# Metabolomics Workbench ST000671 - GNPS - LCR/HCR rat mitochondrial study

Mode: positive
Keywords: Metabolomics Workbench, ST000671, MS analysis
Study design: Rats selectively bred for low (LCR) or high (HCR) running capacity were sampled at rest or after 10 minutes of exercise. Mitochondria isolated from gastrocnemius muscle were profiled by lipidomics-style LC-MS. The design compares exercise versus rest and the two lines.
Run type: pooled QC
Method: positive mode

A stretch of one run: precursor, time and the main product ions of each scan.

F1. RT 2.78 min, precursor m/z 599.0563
strong (>30%): 599.051
medium (5-30%): 565.368 343.318 177.114
weak (<5%): 581.413 277.218 233.187 184.072 121.066 57.068

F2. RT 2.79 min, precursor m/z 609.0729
strong (>30%): 609.072
medium (5-30%): 467.378 341.312 297.165 184.070
weak (<5%): 277.212 277.174 89.059

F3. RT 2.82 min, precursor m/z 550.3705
strong (>30%): 550.368
medium (5-30%): 392.292 233.191 175.098
weak (<5%): 418.778 277.220 159.067 133.082 121.062 57.075

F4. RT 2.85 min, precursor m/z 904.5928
strong (>30%): 904.581
weak (<5%): 886.566 868.532 832.508 721.469 714.461 690.465 687.416 341.304 184.073

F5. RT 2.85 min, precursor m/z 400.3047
strong (>30%): 400.309 383.279 271.156
medium (5-30%): 383.301 165.091 133.080 121.064
weak (<5%): 88.113 57.070

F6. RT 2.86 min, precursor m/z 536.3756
strong (>30%): 536.377
medium (5-30%): 527.852 471.804 281.056 277.222 133.094 121.060
weak (<5%): 233.184 165.089 57.074

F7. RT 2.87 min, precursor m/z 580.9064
strong (>30%): 580.909
medium (5-30%): 515.825 439.338 278.220 277.223 233.189 133.089 121.068 87.046 57.074

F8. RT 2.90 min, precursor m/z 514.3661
strong (>30%): 514.370 497.382
medium (5-30%): 505.855 441.323 389.344 347.299 315.182 165.090 57.073
weak (<5%): 121.064

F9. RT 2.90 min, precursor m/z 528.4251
strong (>30%): 528.426
medium (5-30%): 511.407 511.385 427.309 399.283 371.245 315.177
weak (<5%): 227.126 133.087 121.064

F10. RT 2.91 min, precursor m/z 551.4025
strong (>30%): 551.400
medium (5-30%): 542.889 486.828 430.766
weak (<5%): 277.214 233.188 209.127 177.112 133.086 57.072

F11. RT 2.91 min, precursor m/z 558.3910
strong (>30%): 558.396
medium (5-30%): 549.879 541.401 493.816 415.289 277.211 121.060
weak (<5%): 437.749 253.151 165.084

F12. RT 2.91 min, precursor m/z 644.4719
strong (>30%): 644.474
medium (5-30%): 503.373
weak (<5%): 627.464 602.362 571.366 515.327 341.304 101.058

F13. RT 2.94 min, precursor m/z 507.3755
strong (>30%): 507.379
medium (5-30%): 498.870 442.805 386.742 277.215 121.064 89.062 57.072
weak (<5%): 443.302 133.083

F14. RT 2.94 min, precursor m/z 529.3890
strong (>30%): 529.390
medium (5-30%): 520.878 512.395 464.812 408.752 316.184
weak (<5%): 315.183 133.085 89.061 57.073

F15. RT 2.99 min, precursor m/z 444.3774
strong (>30%): 427.304 315.181
medium (5-30%): 444.381 277.217 209.117 165.092 133.085
weak (<5%): 233.191 177.112 121.064

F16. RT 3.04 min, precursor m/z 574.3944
strong (>30%): 574.393
medium (5-30%): 565.880 557.446 509.819 459.323 458.322 445.298 361.207 303.235 177.112

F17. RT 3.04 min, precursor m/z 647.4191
strong (>30%): 647.426
medium (5-30%): 506.386
weak (<5%): 582.860 342.315 291.182 277.209 179.073 147.087 121.063 89.063

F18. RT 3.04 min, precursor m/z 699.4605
strong (>30%): 699.464
weak (<5%): 690.429 277.220 265.168 233.194 165.089 149.096 147.064 133.082 121.072

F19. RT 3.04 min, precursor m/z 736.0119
strong (>30%): 278.222 277.216 233.190 165.091 121.067
medium (5-30%): 727.471 448.280 321.243 147.079 133.085

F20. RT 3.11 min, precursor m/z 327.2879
strong (>30%): 327.290
medium (5-30%): 271.259 251.004 174.993 98.986
weak (<5%): 233.044 215.027 146.919 81.073 71.088

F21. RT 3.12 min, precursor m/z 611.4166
strong (>30%): 611.418
medium (5-30%): 355.064
weak (<5%): 602.931 546.849 497.769 183.101 177.109 165.089 100.114

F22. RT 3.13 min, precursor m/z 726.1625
strong (>30%): 708.466 87.047
medium (5-30%): 233.188 100.112

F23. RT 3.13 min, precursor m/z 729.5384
strong (>30%): 278.219 277.217 233.190
medium (5-30%): 727.163 234.195 175.097 165.090 147.081 133.086 121.065

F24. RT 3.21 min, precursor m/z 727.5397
strong (>30%): 667.518
medium (5-30%): 443.266 323.231 309.213
weak (<5%): 607.506 607.480 383.243

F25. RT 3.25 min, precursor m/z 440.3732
strong (>30%): 440.374 423.275 325.235 227.129
medium (5-30%): 423.329 339.248 311.219 171.027 165.093 121.068

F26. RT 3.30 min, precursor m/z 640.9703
strong (>30%): 277.217 233.190 165.092 121.065
medium (5-30%): 321.242 278.220 191.101 147.081 133.086 57.073

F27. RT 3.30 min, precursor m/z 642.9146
strong (>30%): 278.214 277.216
medium (5-30%): 637.085 625.475 553.258 509.244 311.183 165.092 121.068 57.072

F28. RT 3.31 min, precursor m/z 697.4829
strong (>30%): 697.477
medium (5-30%): 637.283 625.921
weak (<5%): 637.313 277.207 100.112

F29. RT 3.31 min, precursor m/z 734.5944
strong (>30%): 717.543 605.418 604.415
medium (5-30%): 716.539 493.291 492.289 278.222 277.217 177.112 133.087

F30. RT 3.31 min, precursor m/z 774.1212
strong (>30%): 184.072

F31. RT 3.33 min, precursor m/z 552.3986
strong (>30%): 552.395
medium (5-30%): 543.863 444.333 427.313 423.311 277.216 273.218 233.197 165.094 57.074

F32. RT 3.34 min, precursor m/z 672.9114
strong (>30%): 672.910
medium (5-30%): 531.403 277.216 177.107 123.116
weak (<5%): 278.215 165.091 121.065

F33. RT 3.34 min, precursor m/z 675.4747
strong (>30%): 658.494 263.204 233.191 175.101 88.113

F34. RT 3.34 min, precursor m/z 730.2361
strong (>30%): 715.523
medium (5-30%): 163.106 104.103

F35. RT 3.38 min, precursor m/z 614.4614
strong (>30%): 614.463
medium (5-30%): 485.312 467.301 373.187
weak (<5%): 597.435 355.175 277.218 209.118 165.091 133.087

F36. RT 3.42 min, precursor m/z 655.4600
strong (>30%): 655.456
medium (5-30%): 638.308 277.219
weak (<5%): 647.457 582.238 576.394 235.135 233.190 147.081 121.072

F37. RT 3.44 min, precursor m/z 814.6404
strong (>30%): 814.642
medium (5-30%): 796.517 673.501
weak (<5%): 778.505 755.467 655.493 603.414 184.074 143.153 100.113

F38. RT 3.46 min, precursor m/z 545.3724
strong (>30%): 545.379
medium (5-30%): 536.881 480.793 133.086
weak (<5%): 277.215 233.187 147.072 121.065 89.059 87.048

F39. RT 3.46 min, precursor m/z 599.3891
strong (>30%): 599.390
weak (<5%): 478.768 478.748 471.337 451.240 233.192 165.104 149.105 121.066 87.051

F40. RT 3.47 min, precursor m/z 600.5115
strong (>30%): 583.458 471.333 359.208
medium (5-30%): 277.217 165.092 133.087
weak (<5%): 321.246 209.117 177.112 121.066

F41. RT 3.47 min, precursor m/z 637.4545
strong (>30%): 598.860 396.175 328.108 100.113
medium (5-30%): 581.244

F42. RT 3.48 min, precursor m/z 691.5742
strong (>30%): 674.516 562.395 561.392
medium (5-30%): 673.520 560.390 450.271 449.263 448.263 278.217 133.086

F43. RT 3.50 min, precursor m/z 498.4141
strong (>30%): 498.411 481.387 383.282 369.265 271.153
medium (5-30%): 481.432 327.221 165.093
weak (<5%): 121.070 57.074

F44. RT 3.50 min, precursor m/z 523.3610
strong (>30%): 523.359
medium (5-30%): 121.063
weak (<5%): 77.040 57.071

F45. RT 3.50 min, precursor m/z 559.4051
strong (>30%): 550.896 494.795 438.727 277.216 233.192 209.121 165.092 147.080 121.067 57.073

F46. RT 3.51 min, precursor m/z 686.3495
strong (>30%): 545.409 515.355

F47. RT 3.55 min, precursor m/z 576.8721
strong (>30%): 576.872 559.384
medium (5-30%): 559.421 447.264 277.217 233.186 177.112 133.084 121.065 89.062

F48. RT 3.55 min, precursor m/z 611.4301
strong (>30%): 611.429
weak (<5%): 277.218 277.211 233.200 193.125 165.082 149.099 131.073 121.061 57.076

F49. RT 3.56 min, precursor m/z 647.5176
strong (>30%): 647.517
medium (5-30%): 630.492 518.368 517.367
weak (<5%): 629.487 516.361 406.242 405.238 404.239 278.218

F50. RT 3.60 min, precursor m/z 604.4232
strong (>30%): 604.426
medium (5-30%): 587.460 475.353 475.327 474.345 473.334 133.084
weak (<5%): 361.217 135.080 87.045

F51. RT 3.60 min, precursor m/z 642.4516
strong (>30%): 373.178 137.132 59.063

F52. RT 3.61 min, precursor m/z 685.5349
strong (>30%): 685.532
medium (5-30%): 544.404 342.021 184.074 102.129 101.112
weak (<5%): 60.080

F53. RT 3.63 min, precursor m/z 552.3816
strong (>30%): 552.383
medium (5-30%): 277.217 233.191 121.065
weak (<5%): 487.807 431.744 165.091 147.081 133.086 57.073

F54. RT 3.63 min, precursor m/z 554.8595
strong (>30%): 554.864
medium (5-30%): 277.215 131.074 121.068 57.072
weak (<5%): 233.195 233.185 177.116 122.067 87.049

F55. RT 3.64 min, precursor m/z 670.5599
strong (>30%): 670.562
medium (5-30%): 653.272 88.113
weak (<5%): 668.464 597.214 184.070

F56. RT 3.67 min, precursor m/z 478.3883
strong (>30%): 478.386 88.115
weak (<5%): 88.078

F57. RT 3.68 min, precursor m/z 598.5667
strong (>30%): 405.377
medium (5-30%): 545.393 471.320 427.300 357.165 60.080 59.062
weak (<5%): 429.380 165.095 60.066

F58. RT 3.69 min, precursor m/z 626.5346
strong (>30%): 626.535
medium (5-30%): 88.113
weak (<5%): 88.079

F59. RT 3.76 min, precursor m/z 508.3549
strong (>30%): 508.356
medium (5-30%): 277.218 233.189
weak (<5%): 505.276 467.302 191.110 177.110 165.091 121.066 57.072

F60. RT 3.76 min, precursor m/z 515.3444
strong (>30%): 515.342 386.282 385.280 273.165
medium (5-30%): 384.302 274.160 272.170 272.151 271.158 121.065
